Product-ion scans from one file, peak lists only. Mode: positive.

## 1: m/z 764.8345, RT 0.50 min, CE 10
<MZ>158.964 226.951 242.925 288.922 362.926 424.896 430.914 492.884 493.887 560.871 628.859 629.862 696.846 764.834</MZ>
<i>0.027 0.217 0.027 0.029 0.045 0.163 0.041 0.539 0.023 0.311 1.000 0.068 0.295 0.154</i>

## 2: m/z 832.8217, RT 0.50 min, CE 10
<MZ>158.964 226.952 242.925 288.922 362.926 424.896 430.914 492.884 560.871 628.859 696.846 697.849 764.833 832.821</MZ>
<i>0.045 0.408 0.053 0.035 0.074 0.172 0.085 0.084 0.542 0.296 1.000 0.060 0.197 0.117</i>

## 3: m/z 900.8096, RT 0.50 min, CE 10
<MZ>158.964 226.951 242.925 362.926 424.896 430.914 492.884 560.871 628.858 696.846 764.833 765.836 832.821 900.808</MZ>
<i>0.039 0.502 0.056 0.094 0.070 0.096 0.101 0.105 0.639 0.420 1.000 0.060 0.213 0.107</i>

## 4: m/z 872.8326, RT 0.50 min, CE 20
<MZ>90.976 158.964 226.951 227.955 294.939 362.926 430.914 498.902 566.889</MZ>
<i>0.210 0.284 1.000 0.026 0.036 0.246 0.206 0.046 0.026</i>

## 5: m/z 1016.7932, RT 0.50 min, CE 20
<MZ>90.976 106.950 158.963 174.937 226.951 227.954 242.924 294.938 310.912 362.926 378.900 430.913 446.887 498.901</MZ>
<i>0.185 0.139 0.276 0.162 1.000 0.031 0.741 0.031 0.039 0.217 0.134 0.175 0.087 0.040</i>

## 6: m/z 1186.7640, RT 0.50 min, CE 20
<MZ>90.977 106.951 158.964 174.938 226.952 227.955 242.926 244.923 310.913 362.927 378.900 430.914 446.888</MZ>
<i>0.148 0.095 0.239 0.137 1.000 0.029 0.682 0.022 0.022 0.190 0.114 0.135 0.058</i>

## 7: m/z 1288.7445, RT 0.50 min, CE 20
<MZ>90.977 106.951 158.964 174.938 226.952 227.955 242.926 310.913 362.927 378.901 430.914 446.888</MZ>
<i>0.134 0.075 0.229 0.127 1.000 0.029 0.639 0.022 0.173 0.101 0.128 0.051</i>

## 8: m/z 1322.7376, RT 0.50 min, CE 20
<MZ>90.977 106.951 158.964 174.938 226.952 227.955 242.926 244.924 310.913 362.927 378.901 430.914 446.888</MZ>
<i>0.121 0.080 0.221 0.123 1.000 0.028 0.648 0.022 0.025 0.170 0.097 0.108 0.040</i>

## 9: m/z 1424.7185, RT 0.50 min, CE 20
<MZ>90.977 106.951 158.964 174.939 226.952 227.955 242.926 310.913 362.927 378.901 430.914 446.888</MZ>
<i>0.128 0.077 0.225 0.112 1.000 0.022 0.580 0.022 0.161 0.073 0.096 0.037</i>

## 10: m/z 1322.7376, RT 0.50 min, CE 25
<MZ>90.977 106.951 158.964 174.938 226.952 227.955 242.926 310.913 362.926 378.901 430.914 446.888</MZ>
<i>0.198 0.084 0.268 0.121 1.000 0.028 0.535 0.020 0.188 0.077 0.123 0.040</i>

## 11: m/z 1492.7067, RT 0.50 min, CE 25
<MZ>90.977 106.951 158.964 174.938 226.952 227.955 242.926 362.927 378.900 430.914 446.888</MZ>
<i>0.182 0.069 0.255 0.104 1.000 0.028 0.493 0.156 0.068 0.111 0.042</i>

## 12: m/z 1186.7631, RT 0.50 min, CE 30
<MZ>90.977 106.951 158.965 174.939 177.062 226.952 227.956 242.926 294.940 362.927 378.901 430.914 446.889 498.902</MZ>
<i>0.343 0.109 0.370 0.125 0.028 1.000 0.025 0.448 0.025 0.193 0.073 0.149 0.045 0.034</i>

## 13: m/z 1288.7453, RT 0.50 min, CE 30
<MZ>90.978 106.951 158.965 174.939 177.062 226.952 227.956 242.926 294.940 362.927 378.901 430.914 446.889 498.902</MZ>
<i>0.321 0.090 0.356 0.114 0.023 1.000 0.025 0.440 0.021 0.187 0.064 0.127 0.032 0.020</i>

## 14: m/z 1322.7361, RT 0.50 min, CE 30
<MZ>90.978 106.951 158.965 174.939 177.062 226.952 227.956 242.926 294.940 362.927 378.901 430.914 446.888</MZ>
<i>0.299 0.090 0.355 0.107 0.021 1.000 0.026 0.429 0.020 0.181 0.065 0.121 0.036</i>

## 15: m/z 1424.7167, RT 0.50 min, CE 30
<MZ>90.978 106.951 158.965 174.939 226.952 227.956 242.926 362.927 378.901 430.914 446.888</MZ>
<i>0.257 0.085 0.334 0.095 1.000 0.027 0.401 0.167 0.058 0.106 0.029</i>

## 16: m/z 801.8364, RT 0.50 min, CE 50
<MZ>90.976 106.950 122.923 158.963 191.076 220.934 226.951 242.925 288.921 289.924 356.909</MZ>
<i>1.000 0.040 0.038 0.439 0.161 0.424 0.371 0.023 0.867 0.034 0.030</i>

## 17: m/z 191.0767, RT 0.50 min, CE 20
<MZ>191.077</MZ>
<i>1.000</i>

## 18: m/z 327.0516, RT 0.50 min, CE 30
<MZ>191.077 192.080</MZ>
<i>1.000 0.035</i>

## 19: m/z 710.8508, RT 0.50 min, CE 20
<MZ>90.976 106.950 158.963 174.937 226.951 242.925 310.912 362.926 378.900 430.913 446.887 498.901 566.888 634.876</MZ>
<i>0.166 0.227 0.242 0.204 1.000 0.944 0.073 0.390 0.249 0.451 0.206 0.145 0.114 0.061</i>

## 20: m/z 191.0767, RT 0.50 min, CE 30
<MZ>62.982 84.081 85.084 191.077</MZ>
<i>0.012 0.025 0.019 1.000</i>

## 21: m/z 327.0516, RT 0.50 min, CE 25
<MZ>191.077 192.080</MZ>
<i>1.000 0.035</i>

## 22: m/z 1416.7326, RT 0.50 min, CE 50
<MZ>90.978 158.965 191.078 226.952 227.956 294.940 362.927 430.914</MZ>
<i>0.440 0.357 0.027 1.000 0.027 0.031 0.231 0.120</i>

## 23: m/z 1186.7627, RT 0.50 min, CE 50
<MZ>90.978 106.951 158.965 174.939 177.062 226.952 227.956 242.926 294.940 362.927 378.901 430.914</MZ>
<i>0.390 0.055 0.330 0.052 0.026 1.000 0.027 0.195 0.026 0.157 0.021 0.049</i>

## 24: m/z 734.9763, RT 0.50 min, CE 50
<MZ>191.076 192.080</MZ>
<i>1.000 0.024</i>

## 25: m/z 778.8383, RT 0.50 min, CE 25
<MZ>90.976 106.950 158.964 174.938 226.951 242.925 294.939 310.913 362.926 378.900 430.913 446.887 498.901 566.888</MZ>
<i>0.225 0.206 0.272 0.173 1.000 0.727 0.054 0.051 0.362 0.178 0.404 0.143 0.116 0.080</i>

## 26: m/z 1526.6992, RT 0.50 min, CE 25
<MZ>90.977 106.951 148.380 148.400 158.964 174.939 191.077 226.952 227.955 242.926 362.927 378.900 430.914 446.888</MZ>
<i>0.199 0.072 0.042 0.045 0.278 0.092 0.024 1.000 0.029 0.465 0.152 0.064 0.095 0.032</i>

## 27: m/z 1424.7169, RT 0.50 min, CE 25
<MZ>90.977 106.951 158.964 174.938 226.952 227.955 242.926 362.927 378.900 430.914 446.888</MZ>
<i>0.180 0.065 0.263 0.101 1.000 0.029 0.496 0.174 0.073 0.115 0.041</i>

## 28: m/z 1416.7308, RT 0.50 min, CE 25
<MZ>90.977 158.964 191.077 226.952 227.955 242.926 362.927 430.914</MZ>
<i>0.190 0.269 0.025 1.000 0.027 0.030 0.164 0.112</i>

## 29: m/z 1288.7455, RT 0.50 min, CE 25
<MZ>90.977 106.951 158.964 174.938 226.952 227.955 242.926 310.913 362.926 378.900 430.914 446.888</MZ>
<i>0.231 0.089 0.297 0.129 1.000 0.027 0.546 0.025 0.184 0.081 0.123 0.040</i>

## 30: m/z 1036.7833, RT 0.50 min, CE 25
<MZ>90.977 158.964 226.952 242.925 288.922 356.909 362.926 424.897 425.900 430.914 492.884 560.871</MZ>
<i>0.076 0.075 0.209 0.032 0.606 0.212 0.041 1.000 0.035 0.022 0.217 0.071</i>

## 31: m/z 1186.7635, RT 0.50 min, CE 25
<MZ>90.977 106.951 158.964 174.938 226.952 227.955 242.926 294.939 310.913 362.926 378.900 430.914 446.888</MZ>
<i>0.239 0.111 0.303 0.133 1.000 0.023 0.522 0.024 0.021 0.175 0.082 0.127 0.047</i>

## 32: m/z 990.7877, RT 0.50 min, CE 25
<MZ>90.976 106.950 158.964 174.938 191.077 226.951 242.925 294.939 310.913 327.051 362.926 378.900 430.914 446.888</MZ>
<i>0.154 0.078 0.151 0.066 0.251 0.729 1.000 0.087 0.238 0.152 0.481 0.703 0.338 0.346</i>

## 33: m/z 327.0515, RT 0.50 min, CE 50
<MZ>191.077 192.080</MZ>
<i>1.000 0.035</i>

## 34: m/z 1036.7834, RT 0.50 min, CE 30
<MZ>90.977 158.964 226.952 242.926 288.922 356.909 362.926 424.897 425.900 430.914 492.884 560.872</MZ>
<i>0.084 0.077 0.225 0.035 0.746 0.245 0.043 1.000 0.033 0.022 0.195 0.062</i>

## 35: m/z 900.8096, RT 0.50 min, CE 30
<MZ>90.977 158.964 226.952 242.926 288.922 289.926 356.909 424.897 492.884</MZ>
<i>0.056 0.049 0.153 0.023 1.000 0.021 0.212 0.513 0.052</i>

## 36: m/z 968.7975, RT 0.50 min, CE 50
<MZ>90.977 106.951 158.964 220.935 226.952 288.922 289.926 350.893 418.880</MZ>
<i>0.591 0.021 0.118 0.857 0.069 1.000 0.026 0.027 0.029</i>

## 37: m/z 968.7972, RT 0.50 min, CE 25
<MZ>90.977 158.964 226.952 242.926 288.922 356.909 362.926 424.897 425.900 430.914 492.884 560.871 628.859</MZ>
<i>0.061 0.072 0.197 0.026 0.325 0.125 0.046 1.000 0.038 0.033 0.358 0.178 0.049</i>

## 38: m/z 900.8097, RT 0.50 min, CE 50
<MZ>90.977 158.964 220.935 226.952 288.922 350.893</MZ>
<i>0.739 0.120 1.000 0.054 0.851 0.023</i>

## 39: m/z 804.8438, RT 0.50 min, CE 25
<MZ>90.976 158.964 226.951 227.954 294.939 327.051 328.055 362.926 430.914 498.901</MZ>
<i>0.311 0.323 1.000 0.027 0.042 0.045 0.035 0.281 0.236 0.052</i>

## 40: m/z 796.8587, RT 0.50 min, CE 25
<MZ>90.977 158.964 226.952 227.955 294.939 362.926 389.022 414.940 430.914 498.901 550.914 566.889 634.876 702.864</MZ>
<i>0.250 0.302 1.000 0.036 0.069 0.348 0.035 0.045 0.404 0.141 0.028 0.113 0.059 0.034</i>

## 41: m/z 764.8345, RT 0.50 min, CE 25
<MZ>90.977 158.964 226.951 242.925 288.922 289.925 356.909 424.897 425.900 492.884</MZ>
<i>0.025 0.029 0.126 0.031 1.000 0.025 0.248 0.577 0.023 0.041</i>

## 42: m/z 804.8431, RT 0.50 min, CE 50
<MZ>90.977 158.964 191.077 192.080 226.952 227.955 362.926</MZ>
<i>1.000 0.667 0.056 0.025 0.967 0.029 0.029</i>

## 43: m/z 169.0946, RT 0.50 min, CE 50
<MZ>56.965 84.960 86.956 86.993 95.060 96.068 100.024 102.970 105.003 118.035 119.030 123.014 136.046 137.041</MZ>
<i>0.607 0.371 0.114 0.208 0.170 0.302 0.307 0.131 0.985 0.604 0.415 0.803 0.461 1.000</i>

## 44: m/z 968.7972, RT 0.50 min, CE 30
<MZ>90.977 158.964 220.935 226.952 288.922 289.926 356.909 424.897</MZ>
<i>0.065 0.045 0.045 0.118 1.000 0.024 0.122 0.174</i>

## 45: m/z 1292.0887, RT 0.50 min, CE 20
<MZ>90.977 158.964 226.952 227.955 242.926 362.927 430.914</MZ>
<i>0.399 0.427 1.000 0.029 0.022 0.059 0.029</i>

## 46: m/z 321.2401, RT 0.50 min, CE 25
<MZ>90.977 156.948 166.916 184.889 185.960 253.045 321.240</MZ>
<i>0.050 0.014 0.034 0.045 0.011 0.008 1.000</i>

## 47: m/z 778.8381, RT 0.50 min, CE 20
<MZ>90.976 106.950 158.963 174.937 226.951 242.925 310.912 362.926 378.900 430.913 446.887 498.901 566.888 634.876</MZ>
<i>0.173 0.211 0.261 0.201 1.000 0.917 0.064 0.340 0.219 0.368 0.180 0.116 0.102 0.059</i>

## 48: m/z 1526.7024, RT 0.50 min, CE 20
<MZ>90.977 106.951 158.964 174.938 191.077 226.952 227.955 242.926 362.927 378.900 430.914 446.889</MZ>
<i>0.187 0.076 0.247 0.098 0.035 1.000 0.027 0.558 0.123 0.077 0.068 0.026</i>

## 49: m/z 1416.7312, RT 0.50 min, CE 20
<MZ>90.977 158.964 174.938 191.077 226.952 227.955 242.926 362.927 430.914</MZ>
<i>0.160 0.259 0.022 0.032 1.000 0.026 0.077 0.147 0.101</i>

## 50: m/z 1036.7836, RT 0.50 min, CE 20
<MZ>90.977 158.964 226.952 242.926 288.922 356.909 362.926 424.897 430.914 492.884 560.871 628.859 696.846 764.833</MZ>
<i>0.096 0.155 0.554 0.054 0.102 0.056 0.116 0.645 0.132 0.888 1.000 0.899 0.493 0.117</i>

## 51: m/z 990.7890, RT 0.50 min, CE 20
<MZ>158.964 191.077 226.952 242.926 327.052 362.926 378.900 430.914 446.888 498.901 514.875 566.889 582.863 650.849</MZ>
<i>0.106 0.177 0.421 0.413 0.201 0.199 0.375 0.458 1.000 0.161 0.337 0.130 0.304 0.107</i>

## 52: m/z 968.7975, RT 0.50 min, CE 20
<MZ>90.977 158.964 226.952 242.926 288.922 356.909 362.926 424.897 430.914 492.884 560.871 561.875 628.859 696.846</MZ>
<i>0.070 0.110 0.387 0.039 0.133 0.051 0.080 1.000 0.095 0.677 0.896 0.043 0.482 0.196</i>

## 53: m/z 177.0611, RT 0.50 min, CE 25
<MZ>90.977 156.009 177.061</MZ>
<i>0.008 0.005 1.000</i>

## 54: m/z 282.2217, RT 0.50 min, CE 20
<MZ>80.948 86.096 89.060 132.102 133.086 210.128 259.894 282.221</MZ>
<i>0.007 0.006 0.044 0.014 0.022 0.007 0.006 1.000</i>

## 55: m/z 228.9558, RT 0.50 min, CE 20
<MZ>90.976 91.979 92.980 158.964 159.967 160.968 168.963</MZ>
<i>1.000 0.317 0.189 0.023 0.031 0.026 0.020</i>

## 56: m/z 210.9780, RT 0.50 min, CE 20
<MZ>90.977</MZ>
<i>1.000</i>

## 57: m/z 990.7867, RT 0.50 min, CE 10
<MZ>191.076 226.951 242.925 258.899 327.051 362.926 378.900 430.913 446.887 582.862 650.849 718.837 786.825 854.812</MZ>
<i>0.168 1.000 0.936 0.248 0.677 0.244 0.209 0.294 0.272 0.311 0.171 0.756 0.288 0.306</i>

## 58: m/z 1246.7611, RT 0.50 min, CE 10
<MZ>90.977 158.964 226.951 227.955 362.926 430.914</MZ>
<i>0.120 0.215 1.000 0.028 0.084 0.048</i>

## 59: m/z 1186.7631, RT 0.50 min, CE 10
<MZ>90.977 106.951 158.964 174.938 226.952 227.955 242.925 243.928 244.924 313.036 362.926 378.900 430.914 446.888</MZ>
<i>0.051 0.071 0.152 0.171 1.000 0.032 0.977 0.026 0.025 0.023 0.146 0.151 0.110 0.089</i>

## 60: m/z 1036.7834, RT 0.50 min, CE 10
<MZ>158.964 226.951 242.925 362.926 424.896 430.913 628.858 696.846 764.833 765.836 832.820 900.808 968.795 1036.782</MZ>
<i>0.088 0.970 0.152 0.175 0.061 0.162 0.170 0.199 1.000 0.063 0.479 0.636 0.176 0.070</i>

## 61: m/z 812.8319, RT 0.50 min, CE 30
<MZ>90.976 106.950 158.963 174.937 200.952 226.951 242.925 294.938 336.927 362.926 378.900 430.913 446.887 498.901</MZ>
<i>0.265 0.173 0.287 0.146 0.071 1.000 0.550 0.055 0.072 0.378 0.137 0.365 0.100 0.080</i>

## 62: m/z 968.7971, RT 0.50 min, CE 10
<MZ>158.964 226.951 242.925 362.926 424.896 430.914 560.871 628.858 696.846 764.833 832.820 833.824 900.808 968.795</MZ>
<i>0.051 0.822 0.114 0.152 0.082 0.155 0.139 0.142 0.914 0.459 1.000 0.073 0.235 0.104</i>

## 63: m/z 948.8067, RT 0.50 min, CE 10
<MZ>90.977 106.951 158.964 174.938 226.952 242.926 310.913 362.926 378.900 430.914 446.888 498.901 514.875 566.888</MZ>
<i>0.039 0.079 0.096 0.116 0.824 1.000 0.052 0.185 0.201 0.179 0.149 0.044 0.036 0.034</i>

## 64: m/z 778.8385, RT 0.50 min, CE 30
<MZ>90.976 106.950 158.963 174.937 226.951 242.925 294.938 310.912 362.926 378.900 430.913 446.887 498.901 566.888</MZ>
<i>0.254 0.190 0.277 0.146 1.000 0.558 0.061 0.043 0.382 0.141 0.360 0.096 0.076 0.035</i>

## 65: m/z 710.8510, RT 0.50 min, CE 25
<MZ>90.976 106.950 158.963 174.937 226.951 242.925 294.938 310.912 362.926 378.900 430.913 446.887 498.901 566.888</MZ>
<i>0.204 0.198 0.255 0.170 1.000 0.721 0.057 0.054 0.393 0.178 0.395 0.127 0.098 0.056</i>

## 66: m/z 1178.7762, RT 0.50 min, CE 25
<MZ>90.977 158.964 226.951 227.955 294.939 362.926 430.914 498.901 566.888 634.876</MZ>
<i>0.233 0.284 1.000 0.026 0.039 0.421 0.628 0.193 0.107 0.035</i>

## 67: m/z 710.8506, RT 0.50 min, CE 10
<MZ>106.950 158.963 174.937 226.951 242.925 310.912 362.926 378.900 430.913 446.887 498.901 514.875 566.888 582.862</MZ>
<i>0.105 0.089 0.130 0.666 1.000 0.065 0.235 0.278 0.279 0.251 0.076 0.066 0.066 0.048</i>

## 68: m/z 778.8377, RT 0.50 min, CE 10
<MZ>90.976 106.950 158.963 174.937 226.951 242.925 310.912 362.926 378.900 430.913 446.887 498.901 514.875 566.888</MZ>
<i>0.039 0.093 0.090 0.122 0.706 1.000 0.058 0.216 0.244 0.228 0.202 0.058 0.050 0.045</i>

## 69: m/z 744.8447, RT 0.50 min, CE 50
<MZ>64.976 90.976 106.950 132.986 134.018 158.963 174.937 177.060 200.040 200.951 226.951 227.954 242.925 362.926</MZ>
<i>0.195 0.896 0.251 0.027 0.025 0.689 0.132 0.071 0.109 0.188 1.000 0.027 0.216 0.021</i>

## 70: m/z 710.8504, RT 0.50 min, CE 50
<MZ>90.976 106.950 158.963 174.937 177.060 191.076 226.951 227.954 242.925</MZ>
<i>0.983 0.300 0.767 0.152 0.084 0.039 1.000 0.027 0.217</i>

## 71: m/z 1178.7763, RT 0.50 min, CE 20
<MZ>90.977 158.964 226.951 227.955 294.939 362.926 430.913 498.901 566.888 634.876 702.863 770.851</MZ>
<i>0.176 0.246 1.000 0.028 0.029 0.256 0.326 0.154 0.140 0.107 0.091 0.027</i>

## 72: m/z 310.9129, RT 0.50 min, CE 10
<MZ>106.950 174.938 226.951 242.925</MZ>
<i>0.210 0.235 0.093 1.000</i>

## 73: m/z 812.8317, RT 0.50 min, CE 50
<MZ>64.977 90.976 106.950 158.964 174.938 177.061 200.040 200.952 226.951 227.954 242.925 362.926</MZ>
<i>0.064 0.736 0.193 0.568 0.109 0.048 0.068 0.076 1.000 0.026 0.214 0.031</i>

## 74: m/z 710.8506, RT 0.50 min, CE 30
<MZ>90.976 106.950 158.963 174.937 226.951 227.954 242.925 294.938 310.912 362.926 378.900 430.913 446.887 498.901</MZ>
<i>0.241 0.231 0.258 0.156 1.000 0.027 0.584 0.074 0.047 0.398 0.141 0.341 0.090 0.061</i>

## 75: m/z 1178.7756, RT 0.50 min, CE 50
<MZ>90.976 158.964 226.951 362.926 430.914</MZ>
<i>0.451 0.455 1.000 0.064 0.021</i>

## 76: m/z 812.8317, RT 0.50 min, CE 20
<MZ>90.976 106.950 158.963 174.937 226.951 242.925 310.912 362.926 378.900 430.913 446.887 498.901 566.888 634.875</MZ>
<i>0.178 0.208 0.262 0.199 1.000 0.905 0.059 0.312 0.207 0.325 0.163 0.096 0.082 0.051</i>

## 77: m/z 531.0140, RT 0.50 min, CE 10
<MZ>191.076 258.899 259.064 327.051 328.055 394.874 395.039 463.026 464.029 531.014</MZ>
<i>0.049 0.033 0.032 1.000 0.046 0.025 0.352 0.305 0.020 0.109</i>

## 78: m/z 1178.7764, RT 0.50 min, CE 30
<MZ>90.976 158.964 226.951 227.954 294.938 362.926 430.913 431.917 498.901 566.888</MZ>
<i>0.229 0.251 1.000 0.020 0.065 0.662 0.646 0.021 0.110 0.040</i>

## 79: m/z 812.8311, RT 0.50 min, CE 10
<MZ>90.976 106.950 158.963 174.937 226.951 242.925 310.912 362.926 378.900 430.913 446.887 498.901 514.875 566.888</MZ>
<i>0.036 0.088 0.086 0.116 0.727 1.000 0.056 0.205 0.230 0.217 0.189 0.057 0.049 0.045</i>

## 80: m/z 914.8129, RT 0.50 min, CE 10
<MZ>90.976 106.950 158.964 174.938 226.951 242.925 310.912 362.926 378.900 430.913 446.887 498.901 514.875 566.888</MZ>
<i>0.035 0.078 0.087 0.107 0.805 1.000 0.051 0.197 0.210 0.193 0.167 0.051 0.043 0.035</i>

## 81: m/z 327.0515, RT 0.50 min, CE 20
<MZ>191.077 192.080</MZ>
<i>1.000 0.036</i>

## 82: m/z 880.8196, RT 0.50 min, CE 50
<MZ>64.976 90.976 106.950 158.963 174.937 177.060 200.040 200.951 226.951 227.954 242.925 362.926</MZ>
<i>0.061 0.612 0.173 0.486 0.098 0.035 0.030 0.095 1.000 0.026 0.222 0.045</i>

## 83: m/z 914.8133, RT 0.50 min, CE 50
<MZ>90.976 106.950 158.963 174.937 177.060 226.951 227.954 242.924 362.926</MZ>
<i>0.578 0.152 0.462 0.088 0.034 1.000 0.021 0.221 0.057</i>

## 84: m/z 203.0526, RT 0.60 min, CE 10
<MZ>203.053 203.139</MZ>
<i>1.000 0.009</i>

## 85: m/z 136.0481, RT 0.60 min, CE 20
<MZ>56.049 76.039 80.049 91.054 94.065 108.081 109.076 118.065 119.060 136.048</MZ>
<i>0.062 0.010 0.007 0.077 0.009 0.013 0.007 0.006 0.010 1.000</i>

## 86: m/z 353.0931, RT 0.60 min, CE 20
<MZ>191.040 233.051 234.054 353.093</MZ>
<i>0.066 1.000 0.039 0.132</i>

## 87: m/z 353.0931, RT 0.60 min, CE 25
<MZ>191.040 215.040 233.051 234.055 353.093</MZ>
<i>0.085 0.044 1.000 0.038 0.034</i>

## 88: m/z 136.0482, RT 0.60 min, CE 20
<MZ>135.092 136.048 136.076 136.087</MZ>
<i>0.008 1.000 0.016 0.009</i>

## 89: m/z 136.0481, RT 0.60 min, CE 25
<MZ>56.965 62.982 70.065 76.039 76.076 91.054 94.065 136.048</MZ>
<i>0.008 0.015 0.006 0.005 0.018 0.008 0.011 1.000</i>

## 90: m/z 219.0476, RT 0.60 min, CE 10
<MZ>219.048 219.071 219.171</MZ>
<i>1.000 0.009 0.005</i>

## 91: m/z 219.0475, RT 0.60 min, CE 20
<MZ>62.981 133.037 146.069 219.048</MZ>
<i>0.007 0.008 0.007 1.000</i>

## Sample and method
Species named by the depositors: Homo sapiens
Project: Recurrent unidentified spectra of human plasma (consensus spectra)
